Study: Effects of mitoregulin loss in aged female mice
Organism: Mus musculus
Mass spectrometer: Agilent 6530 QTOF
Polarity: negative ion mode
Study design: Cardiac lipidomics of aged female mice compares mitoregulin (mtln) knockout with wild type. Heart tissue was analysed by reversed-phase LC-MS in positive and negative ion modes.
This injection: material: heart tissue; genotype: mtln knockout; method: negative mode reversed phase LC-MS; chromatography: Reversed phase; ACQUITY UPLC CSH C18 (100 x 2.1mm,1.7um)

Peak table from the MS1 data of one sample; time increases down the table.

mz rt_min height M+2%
784.6 6.87 4.0e2 -
808.5 6.87 3.8e2 -
694.5 6.88 4.6e2 -
908.6 6.88 4.6e2 -
893.6 6.88 4.2e2 -
866.5 6.89 4.6e2 -
818.5 6.89 4.0e2 -
325.2 6.89 3.7e2 -
769.5 6.90 5.5e2 -
831.6 6.90 4.1e2 -
803.6 6.90 4.1e2 -
819.5 6.90 3.9e2 -
946.6 6.90 3.7e2 -
920.6 6.90 2.8e2 -
875.6 6.92 4.4e2 -
1001.7 6.92 3.5e2 -
860.5 6.92 3.5e2 -
491.4 6.92 3.2e2 -
643.3 6.93 3.7e2 -
569.3 6.94 3.7e2 -
443.2 6.95 3.9e2 -
1015.7 6.95 3.5e2 -
894.5 6.96 4.4e2 -
831.5 7.05 2.9e2 -
832.5 7.07 4.1e2 -
1624.1 7.13 5.3e2 -
742.5 7.14 2.8e2 -
870.5 7.17 4.3e2 -
1636.1 7.18 2.4e2 -
1618.1 7.19 4.4e2 -
1622.1 7.19 3.9e2 -
1574.1 7.21 3.0e2 -
1613.2 7.22 5.2e2 -
934.6 7.22 4.6e2 -
1648.1 7.22 3.1e2 -
896.6 7.22 2.9e2 -
1529.0 7.24 3.0e2 -
1644.1 7.24 2.6e2 -
824.5 7.25 4.3e2 -
1620.1 7.25 4.2e2 -
794.5 7.26 3.4e2 -
904.6 7.26 3.1e2 -
823.5 7.27 4.2e2 -
443.2 7.27 4.1e2 -
301.2 7.27 3.6e2 -
1549.1 7.30 2.5e2 -
635.4 7.31 4.8e2 -
742.5 7.31 2.9e2 -
113.0 7.32 3.6e2 -
793.6 7.32 2.6e2 -
1517.1 7.33 3.3e2 -
760.5 7.35 3.3e2 -
1536.0 7.39 4.3e2 -
875.5 7.41 2.5e2 -
1542.1 7.43 5.0e2 -
899.6 7.43 4.7e2 -
1553.1 7.43 3.9e2 -
974.7 7.45 5.4e2 -
1568.1 7.45 3.4e2 -
1581.1 7.45 2.9e2 -
568.5 7.46 4.3e2 -
1564.1 7.47 4.8e2 -
1173.8 7.48 4.5e2 -
900.5 7.50 4.3e2 -
1578.1 7.50 2.7e2 -
874.6 7.52 3.9e2 -
443.2 7.54 3.8e2 -
751.5 7.56 2.8e2 -
947.6 7.58 5.0e2 -
1580.1 7.58 4.6e2 -
800.5 7.58 4.3e2 -
1598.1 7.60 5.1e2 -
895.6 7.60 3.0e2 -
960.5 7.62 3.3e2 -
1688.2 7.62 2.7e2 -
869.6 7.65 5.3e2 -
1624.1 7.69 3.8e2 -
1456.1 7.69 3.0e2 -
837.6 7.72 4.9e2 -
866.6 7.76 5.5e2 -
1534.1 7.78 5.0e2 -
586.3 7.78 4.2e2 -
876.6 7.78 4.1e2 -
1561.2 7.78 3.7e2 -
744.6 7.78 3.0e2 -
839.6 7.79 3.3e2 -
842.6 7.79 3.1e2 -
864.6 7.80 3.2e2 -
862.6 7.83 3.4e2 -
844.6 7.84 3.5e2 -
1570.1 7.84 3.1e2 -
1642.2 7.86 3.6e2 -
625.4 7.88 5.1e2 -
928.6 7.90 3.0e2 -
1554.1 7.90 2.6e2 -
445.2 7.91 3.4e2 -
1328.0 7.92 5.2e2 -
1568.1 7.93 3.9e2 -
1516.1 7.93 3.1e2 -
664.4 7.95 4.7e2 -
1608.1 7.95 4.4e2 -
1540.1 7.96 2.9e2 -
726.5 7.99 4.1e2 -
1678.2 8.05 3.2e2 -
722.5 8.05 3.0e2 -
691.5 8.08 4.9e2 -
780.6 8.08 2.8e2 -
1614.1 8.09 4.9e2 -
1484.1 8.09 3.1e2 -
587.3 8.10 3.1e2 -
1600.1 8.11 4.2e2 -
1572.1 8.12 2.8e2 -
1601.1 8.15 3.6e2 -
1510.1 8.15 2.8e2 -
1579.1 8.20 3.8e2 -
841.6 8.20 3.0e2 -
712.5 8.27 4.0e2 -
1235.8 8.28 5.5e2 -
1566.1 8.28 4.5e2 -
1608.1 8.29 3.0e2 -
1526.1 8.30 3.9e2 -
1576.1 8.30 3.8e2 -
1584.1 8.30 2.4e2 -
691.3 8.37 3.0e2 -
866.6 8.43 5.4e2 -
587.3 8.43 3.5e2 -
1233.7 8.43 2.7e2 -
491.4 8.44 5.1e2 -
860.5 8.44 4.9e2 -
730.5 8.48 4.6e2 -
704.5 8.49 4.7e2 -
872.6 8.52 2.8e2 -
817.6 8.53 5.4e2 -
1528.1 8.54 3.1e2 -
1535.2 8.55 4.8e2 -
875.6 8.55 3.4e2 -
1512.1 8.55 3.0e2 -
1562.2 8.56 4.3e2 -
1565.2 8.57 5.2e2 -
1539.2 8.57 3.3e2 -
1564.2 8.59 2.5e2 -
749.5 8.60 3.0e2 -
1591.2 8.61 4.6e2 -
1594.2 8.61 4.2e2 -
703.5 8.61 3.7e2 -
786.5 8.65 2.6e2 -
1617.2 8.67 3.2e2 -
822.6 8.67 3.1e2 -
1514.1 8.68 2.7e2 -
1005.6 8.72 3.2e2 -
844.6 8.72 2.5e2 -
1185.7 8.78 5.3e2 -
587.3 8.78 3.1e2 -
786.5 8.79 2.4e2 -
691.6 8.82 4.8e2 -
183.0 8.84 2.9e2 -
836.6 8.85 2.6e2 -
812.6 8.91 4.1e2 -
444.2 8.93 3.6e2 -
715.6 8.95 3.7e2 -
629.5 8.97 4.7e2 -
662.6 8.98 4.9e2 -
857.7 8.98 4.3e2 -
885.6 9.00 5.1e2 -
892.6 9.00 3.7e2 -
183.0 9.02 2.8e2 -
816.6 9.07 2.8e2 -
491.4 9.08 4.7e2 -
765.3 9.08 3.3e2 -
871.6 9.12 4.2e2 -
1367.1 9.13 4.0e2 -
183.0 9.20 3.0e2 -
673.5 9.21 2.8e2 -
868.6 9.27 2.7e2 -
646.6 9.31 3.8e2 -
872.7 9.32 3.1e2 -
758.6 9.32 2.8e2 -
814.6 9.33 3.7e2 -
847.7 9.37 4.0e2 -
749.5 9.38 2.9e2 -
1671.3 9.38 2.7e2 -
786.5 9.39 2.9e2 -
676.6 9.40 4.3e2 -
807.6 9.40 3.0e2 -
642.5 9.40 3.0e2 -
822.6 9.40 2.7e2 -
768.5 9.40 2.5e2 -
704.6 9.40 2.4e2 -
913.6 9.42 3.6e2 -
848.6 9.44 3.6e2 -
821.6 9.45 3.6e2 -
883.7 9.46 2.5e2 -
731.6 9.49 3.3e2 -
886.7 9.51 3.9e2 -
807.6 9.55 4.1e2 -
846.6 9.58 2.8e2 -
623.6 9.59 4.7e2 -
705.5 9.59 4.5e2 -
692.5 9.63 3.3e2 -
729.5 9.65 4.4e2 -
